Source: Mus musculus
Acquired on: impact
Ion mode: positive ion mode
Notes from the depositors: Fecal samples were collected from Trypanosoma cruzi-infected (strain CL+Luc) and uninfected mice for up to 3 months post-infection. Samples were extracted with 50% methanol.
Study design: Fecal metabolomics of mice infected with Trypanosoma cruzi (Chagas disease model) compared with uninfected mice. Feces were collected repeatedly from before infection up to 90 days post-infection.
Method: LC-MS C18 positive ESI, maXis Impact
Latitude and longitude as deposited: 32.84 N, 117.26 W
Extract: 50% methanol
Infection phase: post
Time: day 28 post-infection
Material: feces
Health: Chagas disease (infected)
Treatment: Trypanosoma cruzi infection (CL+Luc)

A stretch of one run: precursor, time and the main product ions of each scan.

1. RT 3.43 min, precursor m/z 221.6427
**+, below 10%** 72.086 100.080 105.050 108.056 116.054 121.069 123.049 148.044 149.063 163.063
**++, 10-30%** 134.064 144.049 206.121
**++++, above 70% of base peak** 107.053 162.059

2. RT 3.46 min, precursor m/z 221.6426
**+, below 10%** 72.085 79.059 92.056 100.083 105.048 105.074 108.057 121.068 123.048 124.081 129.079 135.068 148.044 149.064 157.027 163.061 165.028 176.985 185.980 192.036 207.126 210.048
**++, 10-30%** 116.055 134.065 144.049 206.122
**++++, above 70% of base peak** 107.053 162.059

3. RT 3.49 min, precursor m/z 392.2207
**+, below 10%** 70.070 84.085 86.065 99.106 110.076 113.075 132.107 136.079 142.127 146.064 154.126 156.078 166.090 172.156 178.091 181.137 200.152 227.144 279.170 320.178
**++, 10-30%** 86.102 88.081 120.084 155.122
**+++, 30-70%** 98.101 171.153 319.176
**++++, above 70% of base peak** 199.148

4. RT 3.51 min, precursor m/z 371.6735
**+, below 10%** 83.065 93.049 104.020 111.079 154.069 198.093 246.133 309.219
**++, 10-30%** 70.070 84.049 84.085 86.101 111.060 121.049 127.036 139.053 142.037 170.095 171.026 181.065 181.100 218.140 233.170
**+++, 30-70%** 120.085 153.070 245.131
**++++, above 70% of base peak** 110.076 217.137

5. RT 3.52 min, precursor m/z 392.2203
**+, below 10%** 70.071 84.087 88.079 110.077 136.080 146.064 147.120 154.129 155.121 159.097 166.090 172.156 178.092 181.141 200.152 228.053 236.129 247.066 269.087 281.127
**++, 10-30%** 86.102 120.085 171.153 235.121 320.178
**+++, 30-70%** 98.101 199.148
**++++, above 70% of base peak** 319.175

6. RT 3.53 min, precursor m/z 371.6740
**+, below 10%** 83.067 84.085 93.049 116.075 127.037 154.067 178.137 181.102 223.163 232.078 233.170 246.138
**++, 10-30%** 70.070 84.049 86.101 111.060 120.085 121.047 139.055 142.036 170.096 171.027 181.067 218.140
**+++, 30-70%** 153.070 245.132
**++++, above 70% of base peak** 110.075 217.137

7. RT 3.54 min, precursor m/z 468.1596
**+, below 10%** 72.086 107.053 110.075 112.116 120.085 137.064 156.081 162.081 205.137 209.072 220.138 235.148 237.134 249.102 250.149 276.210 277.194 294.034 294.220 306.223 307.205 324.230 352.076 410.121 455.255
**++, 10-30%** 206.121 236.132
**++++, above 70% of base peak** 468.159

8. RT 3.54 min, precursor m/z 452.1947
**+, below 10%** 70.071 84.086 86.101 110.075 120.083 126.096 147.051 148.008 149.064 157.992 174.022 180.104 206.120 215.129 240.181 255.162 265.092 300.189 318.102 376.140 412.114 427.202
**++, 10-30%** 188.040 239.180 260.060 273.171
**+++, 30-70%** 299.186
**++++, above 70% of base peak** 452.194

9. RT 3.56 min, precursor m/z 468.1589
**+, below 10%** 107.053 110.076 136.078 137.063 147.048 149.064 156.081 162.079 177.060 179.075 205.137 235.146 237.136 249.105 250.147 277.193 279.174 294.035 294.222 306.220 307.204 324.229 352.079 410.118
**++, 10-30%** 236.132 455.256
**+++, 30-70%** 206.122
**++++, above 70% of base peak** 468.160

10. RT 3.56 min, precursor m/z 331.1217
**+, below 10%** 70.070 84.086 86.103 91.058 93.073 121.069 126.059 136.080 137.062 138.061 140.075 142.091 150.067 159.120 171.085 173.131 267.104 280.077 283.125 295.101
**++, 10-30%** 153.077 165.059 170.085 259.119
**+++, 30-70%** 123.048 152.074 161.063
**++++, above 70% of base peak** 149.064

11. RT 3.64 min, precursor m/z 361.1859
**+, below 10%** 290.170 291.167
**++++, above 70% of base peak** 289.166 361.186

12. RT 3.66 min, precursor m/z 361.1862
**+, below 10%** 84.085 86.101 110.074 137.063 147.122 299.124
**++, 10-30%** 290.170
**+++, 30-70%** 361.186
**++++, above 70% of base peak** 289.166

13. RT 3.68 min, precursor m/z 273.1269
**+, below 10%** 81.075 84.965 86.099 105.074 107.090 109.070 144.047 145.105 150.073 155.124 165.095 191.074 199.034 201.059 202.022 216.944 220.031 238.044 243.115 247.085 264.022 265.023
**++, 10-30%** 84.085 107.053 163.063 234.955 273.126
**++++, above 70% of base peak** 162.059

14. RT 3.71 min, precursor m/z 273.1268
**+, below 10%** 86.101 105.074 107.092 112.118 130.069 133.109 134.065 141.074 144.086 145.104 150.071 155.122 163.063 168.087 184.081 196.113 200.146 202.021 216.946 220.029 238.040 252.965 264.019
**++, 10-30%** 84.085 107.054 234.957 273.128
**++++, above 70% of base peak** 162.059

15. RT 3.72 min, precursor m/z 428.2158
**+, below 10%** 83.065 93.049 121.047 154.067 159.070 171.025 189.110 217.106 246.136 329.130 358.216
**++, 10-30%** 70.070 84.048 101.076 181.101 208.113 209.097 216.126 218.140 233.168 273.127 426.156
**+++, 30-70%** 86.101 120.085 217.137 232.078 245.132
**++++, above 70% of base peak** 110.075

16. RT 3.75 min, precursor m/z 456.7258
**+, below 10%** 70.071 116.075 130.090 201.057 246.134
**++, 10-30%** 84.086 101.074 120.085 124.045 137.065 144.125 154.063 171.117 183.115 206.121 218.140 259.095 274.127 308.072 329.129 371.118 454.263
**+++, 30-70%** 86.101 232.079 245.132
**++++, above 70% of base peak** 110.075 143.122 217.136

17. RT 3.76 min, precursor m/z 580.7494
**+, below 10%** 111.078 130.088 159.095 180.107 232.079 233.170 271.043 317.176 329.135 358.223 458.155
**++, 10-30%** 70.071 86.101 116.075 120.084 136.079 154.064 176.096 217.137 245.133 263.143 288.068 289.178 373.157 401.153 504.161 521.187
**++++, above 70% of base peak** 110.076

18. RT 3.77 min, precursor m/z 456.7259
**+, below 10%** 84.085 121.048 129.107 169.138 173.131 197.134 201.128 204.085 233.082 303.138 454.250
**++, 10-30%** 70.071 120.085 144.125 154.066 156.082 171.117 180.106 218.138 246.136 329.127 358.218
**+++, 30-70%** 86.102 217.137 232.078 245.131
**++++, above 70% of base peak** 110.075 143.123

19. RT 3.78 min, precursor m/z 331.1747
**+, below 10%** 84.086 131.088 146.066 228.053 271.105 312.254
**++, 10-30%** 260.158
**++++, above 70% of base peak** 259.155 331.175

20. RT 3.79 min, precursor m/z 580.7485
**+, below 10%** 116.075 130.091 143.123 146.064 154.064 159.096 180.104 182.084 232.081 271.038 476.165 504.162 505.161
**++, 10-30%** 86.102 111.078 120.086 136.080 217.138 245.132 263.142 288.067 289.178 317.176 373.158 401.152 521.185
**+++, 30-70%** 176.095
**++++, above 70% of base peak** 110.076

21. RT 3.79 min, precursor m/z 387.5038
**+, below 10%** 70.070 84.050 84.086 86.101 93.050 105.074 107.054 121.091 136.080 144.087 145.106 159.095 162.095 187.089 203.052 217.136 242.063 243.048 257.111 260.073 303.176 385.169
**++, 10-30%** 110.075 120.085 124.080 181.107 385.221
**++++, above 70% of base peak** 180.105

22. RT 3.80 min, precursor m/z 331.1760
**+, below 10%** 269.194 287.204
**++, 10-30%** 260.160
**++++, above 70% of base peak** 259.155 331.176

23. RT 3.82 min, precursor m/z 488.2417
**+, below 10%** 86.100 108.048 110.077 116.075 126.058 145.066 145.104 146.065 166.088 167.059 173.097 180.108 199.147 206.121 233.132 244.095 261.126 295.167 296.170 341.173 486.316
**++, 10-30%** 120.085 122.065 138.060 170.121 243.092 488.243
**++++, above 70% of base peak** 166.054

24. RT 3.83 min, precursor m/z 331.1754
**+, below 10%** 137.100 145.105 155.089 159.122 171.120 211.153 213.168 241.197 251.184 259.208 273.172 287.203
**++, 10-30%** 260.157 269.192
**++++, above 70% of base peak** 259.155 331.176

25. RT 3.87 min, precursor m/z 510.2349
**+, below 10%** 86.100 110.077 120.086 156.079 157.992 174.023 180.105 184.079 188.039 202.018 231.070 255.162 281.171 318.101 328.122 332.215 507.259 508.230
**++, 10-30%** 215.128 260.060 273.170 286.075 331.213 358.230 376.145 434.186
**+++, 30-70%** 357.227
**++++, above 70% of base peak** 510.236

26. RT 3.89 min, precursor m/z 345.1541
**+, below 10%** 86.102 93.075 107.055 107.091 110.072 116.076 119.088 120.084 130.069 137.062 144.086 145.105 146.066 157.105 166.091 173.129 177.058 243.089 251.088 263.085 274.140 299.109 309.090 327.099 343.169
**++, 10-30%** 287.151
**++++, above 70% of base peak** 273.134 345.154

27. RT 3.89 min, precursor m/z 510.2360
**+, below 10%** 86.101 120.086 148.007 156.082 157.992 174.023 180.107 184.078 231.070 274.169 281.176 286.076 318.099 328.117 332.214 358.231 452.184 507.263 508.248
**++, 10-30%** 188.039 215.129 260.060 273.170 331.211 376.142 434.184
**+++, 30-70%** 357.227
**++++, above 70% of base peak** 510.235

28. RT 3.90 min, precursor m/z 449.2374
**+, below 10%** 70.070 86.101 110.076 112.080 116.076 119.087 120.085 121.069 130.055 130.069 136.078 137.064 146.084 159.095 162.060 173.137 180.106 188.067 243.090 291.148 359.218 379.223 430.156 447.163 447.212
**++, 10-30%** 378.223
**++++, above 70% of base peak** 377.217 449.239

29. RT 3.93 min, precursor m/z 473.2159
**++, 10-30%** 84.085 107.053 116.076 137.066 143.120 157.138 173.132 180.109 207.122 215.144 229.120 249.058 263.140 288.067 322.213 365.167 470.328 471.224 471.305
**+++, 30-70%** 86.101 120.085 187.148 200.143 217.136 245.132 347.157
**++++, above 70% of base peak** 110.075 206.122

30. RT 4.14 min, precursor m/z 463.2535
**+, below 10%** 104.058 110.076 120.086 133.036 150.063 192.105 285.162 333.191 343.166 393.242 420.287 461.258 461.297
**++, 10-30%** 156.080 344.177 392.237
**++++, above 70% of base peak** 391.233 463.254

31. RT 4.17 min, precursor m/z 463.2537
**+, below 10%** 81.074 102.059 109.106 120.085 125.101 133.104 137.062 149.065 180.104 185.137 187.149 192.105 193.107 225.149 285.166 343.165 420.288 461.251 461.299
**++, 10-30%** 104.057 110.076 133.036 150.063 344.178 392.234
**+++, 30-70%** 156.082
**++++, above 70% of base peak** 391.233 463.254

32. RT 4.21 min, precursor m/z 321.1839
**+, below 10%** 93.075 106.068 122.100 124.080 132.085 133.105 135.070 137.081 147.121 151.098 195.087 233.168 261.162 275.176
**++, 10-30%** 83.090 134.065 149.086 176.073 196.100
**+++, 30-70%** 126.096 166.090 168.106 178.089 194.085
**++++, above 70% of base peak** 108.085 136.080 148.080 150.096

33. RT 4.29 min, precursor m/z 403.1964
**+, below 10%** 273.138 273.171 274.176 333.181 346.195 357.162 375.172
**++, 10-30%** 332.180 345.193
**++++, above 70% of base peak** 331.176 403.197

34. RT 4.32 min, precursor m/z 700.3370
**+, below 10%** 180.106 271.149 287.111 302.160 303.173 322.178 380.184 408.159 453.183 537.238 557.248 578.265 638.177 657.189 658.183
**++, 10-30%** 301.157 452.179 536.236 573.239 574.244 575.254 576.258 577.269 656.185
**+++, 30-70%** 451.176 698.324
**++++, above 70% of base peak** 450.171 700.339

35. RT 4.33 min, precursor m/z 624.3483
**+, below 10%** 299.145 301.157 345.178 373.178 374.181 394.214 438.206 464.221 465.226 469.253 523.258 589.303 593.324 622.028
**++, 10-30%** 343.168 344.175 592.322
**+++, 30-70%** 467.242 468.248 591.319
**++++, above 70% of base peak** 466.235

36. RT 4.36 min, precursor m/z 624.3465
**+, below 10%** 299.142 301.157 348.209 357.148 375.184 392.197 406.218 421.239 469.253 498.258 523.258
**++, 10-30%** 343.168 344.174 374.181 496.245 497.252 589.304 590.308 592.319 593.334 622.030
**+++, 30-70%** 464.220 465.227 467.241 468.249 591.318
**++++, above 70% of base peak** 373.179 466.235

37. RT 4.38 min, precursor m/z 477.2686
**+, below 10%** 180.105 229.076 247.088 271.125 352.188 369.199 370.202 387.207 407.250 433.158 451.169
**++, 10-30%** 351.188 406.252
**++++, above 70% of base peak** 405.248 477.268

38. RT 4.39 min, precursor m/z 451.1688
**+, below 10%** 109.105 120.086 133.106 142.028 151.115 288.199 290.212 325.154 375.202 436.287 449.220 451.173
**++, 10-30%** 84.085 110.076 156.081 247.087 324.152 351.186 369.204 370.072 376.207 388.081 389.284 435.290 437.301 448.229
**++++, above 70% of base peak** 369.067 387.077

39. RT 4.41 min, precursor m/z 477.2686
**+, below 10%** 126.096 180.105 247.088 333.180 334.183 343.167 351.189 352.190 369.200 370.200 407.256 419.261 451.171 475.272
**++, 10-30%** 406.252
**++++, above 70% of base peak** 405.248 477.270

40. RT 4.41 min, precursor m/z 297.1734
**+, below 10%** 96.084 107.090 145.107 166.087 180.106 210.129 213.137 224.134 226.144 239.161 281.081
**++, 10-30%** 83.090 110.066 125.086 126.095 136.079 211.126 212.135 225.142 269.132 270.139 271.148 283.149 284.148 286.168
**+++, 30-70%** 124.079 164.076
**++++, above 70% of base peak** 285.162

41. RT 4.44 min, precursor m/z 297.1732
**+, below 10%** 79.058 81.073 95.092 123.048 151.116 236.145 267.159 286.166
**++, 10-30%** 83.091 107.054 110.065 125.088 126.095 136.079 138.096 164.075 166.090 180.104 212.133 225.141 269.132 270.139 271.148 272.148 283.150
**+++, 30-70%** 124.080 211.126
**++++, above 70% of base peak** 285.163

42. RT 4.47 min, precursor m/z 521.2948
**+, below 10%** 107.091 110.076 130.089 135.122 147.119 148.008 159.121 175.152 177.061 180.104 206.122 243.093 244.098 319.246 343.172 344.177 351.184 378.157 391.236 451.283 451.492 503.304 518.285 519.262 519.306
**++, 10-30%** 450.278
**+++, 30-70%** 449.274
**++++, above 70% of base peak** 521.294

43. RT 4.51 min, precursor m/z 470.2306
**+, below 10%** 110.075 120.087 133.106 156.081 157.067 164.074 180.106 261.129 327.136 333.179 347.154 351.190 367.184 369.195 422.303 467.254 467.297
**++, 10-30%** 346.151 468.307
**++++, above 70% of base peak** 345.148

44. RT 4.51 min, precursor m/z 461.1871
**+, below 10%** 120.084 121.070 130.053 133.104 136.065 152.059 156.082 159.124 171.119 187.148 250.147 251.127 287.187 305.195 307.093 372.155 393.160
**++, 10-30%** 130.090 137.064 148.064 228.050 286.184 364.141 373.149 459.240 459.281
**+++, 30-70%** 304.196
**++++, above 70% of base peak** 461.187

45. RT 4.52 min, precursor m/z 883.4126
**+, below 10%** 137.064 201.058 250.148 267.174 291.069 298.112 316.142 345.148 347.163 423.166 437.175 441.195 493.200 494.204 590.259 615.236 616.237 619.259 883.414
**++, 10-30%** 315.138 324.098 422.163 440.193 589.256
**+++, 30-70%** 323.095 439.190 618.256
**++++, above 70% of base peak** 617.251

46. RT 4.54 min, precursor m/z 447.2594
**+, below 10%** 110.076 124.079 134.032 140.111 156.080 253.197 351.187 369.199 377.244 445.260
**++, 10-30%** 376.241
**++++, above 70% of base peak** 375.238 447.259

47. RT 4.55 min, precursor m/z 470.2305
**+, below 10%** 84.086 110.075 157.065 180.106 287.143 303.054 327.135 347.159 351.187 367.181 369.197 412.233 422.304 467.291 468.243 470.233
**++, 10-30%** 156.081 346.151 468.309
**++++, above 70% of base peak** 345.148

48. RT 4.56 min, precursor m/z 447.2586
**+, below 10%** 110.075 124.080 134.032 136.067 140.111 253.196 377.242 445.263
**++, 10-30%** 376.241
**++++, above 70% of base peak** 375.238 447.259

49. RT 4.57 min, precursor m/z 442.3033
**+, below 10%** 111.085 121.107 151.116 173.135 178.062 211.152 260.039 323.095 325.104 369.192
**++, 10-30%** 103.078 111.060 140.111 145.030 157.105 159.120 177.058 180.107 253.198 256.050 309.091 371.259 423.290 440.299
**+++, 30-70%** 131.074 137.063 228.051
**++++, above 70% of base peak** 375.238

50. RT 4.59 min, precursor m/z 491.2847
**+, below 10%** 149.100 180.107 204.068 233.168 333.175 351.187 367.132 368.138 369.197 421.271 489.321
**++, 10-30%** 420.267
**++++, above 70% of base peak** 419.264 491.285

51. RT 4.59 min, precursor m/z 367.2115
**+, below 10%** 91.058 93.074 95.089 117.077 119.090 121.108 124.081 126.026 133.107 135.122 145.105 149.064 151.081 157.104 159.123 163.079 180.106 185.139 194.117 210.152 211.153 261.184 333.250 351.179 365.199
**++, 10-30%** 107.090 263.086
**++++, above 70% of base peak** 367.211
